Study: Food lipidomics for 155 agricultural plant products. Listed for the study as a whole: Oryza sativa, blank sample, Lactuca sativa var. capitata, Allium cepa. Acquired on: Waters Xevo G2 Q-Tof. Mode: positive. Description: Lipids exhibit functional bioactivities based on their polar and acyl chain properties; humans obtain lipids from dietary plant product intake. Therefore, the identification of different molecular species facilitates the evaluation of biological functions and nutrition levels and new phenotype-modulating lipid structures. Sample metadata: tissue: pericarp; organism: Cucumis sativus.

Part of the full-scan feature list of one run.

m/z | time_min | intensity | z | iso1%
880.759 | 7.60 | 7.1e2 | - | -
607.536 | 7.60 | 6.2e2 | - | -
913.839 | 7.60 | 4.8e2 | - | -
884.744 | 7.61 | 6.1e2 | 1 | 41
766.699 | 7.61 | 5.2e2 | 1 | 70
125.105 | 7.62 | 9.0e2 | - | -
911.822 | 7.62 | 8.4e2 | - | -
450.357 | 7.62 | 4.2e2 | - | -
171.139 | 7.62 | 3.7e2 | - | -
778.547 | 7.62 | 7.4e2 | - | -
891.555 | 7.62 | 6.1e2 | - | -
156.136 | 7.62 | 4.3e2 | - | -
177.164 | 7.62 | 3.8e2 | - | -
710.473 | 7.63 | 1.2e3 | 1 | 47
756.553 | 7.63 | 9.8e2 | - | -
171.151 | 7.63 | 7.2e2 | - | -
764.637 | 7.63 | 6.2e2 | - | -
1309.021 | 7.63 | 4.7e2 | - | -
190.961 | 7.64 | 1.4e3 | - | -
754.692 | 7.64 | 1.0e3 | 1 | 35
177.168 | 7.64 | 5.6e2 | - | -
139.122 | 7.64 | 3.9e2 | - | -
906.755 | 7.64 | 3.4e2 | - | -
654.619 | 7.66 | 7.9e2 | 1 | 65
689.492 | 7.66 | 7.3e2 | - | -
1395.020 | 7.66 | 4.2e2 | - | -
890.051 | 7.67 | 1.1e3 | 2 | 65
188.958 | 7.67 | 1.1e3 | - | -
595.481 | 7.67 | 7.2e2 | - | -
792.713 | 7.67 | 4.8e2 | - | -
391.335 | 7.67 | 3.4e2 | - | -
735.638 | 7.70 | 1.1e3 | - | -
925.802 | 7.70 | 8.9e2 | - | -
711.488 | 7.70 | 7.2e2 | - | -
792.701 | 7.70 | 6.5e2 | - | -
913.796 | 7.70 | 6.2e2 | - | -
940.803 | 7.70 | 5.3e2 | - | -
1025.852 | 7.73 | 1.3e3 | - | -
894.517 | 7.73 | 7.7e2 | 1 | 69
912.752 | 7.73 | 7.4e2 | - | -
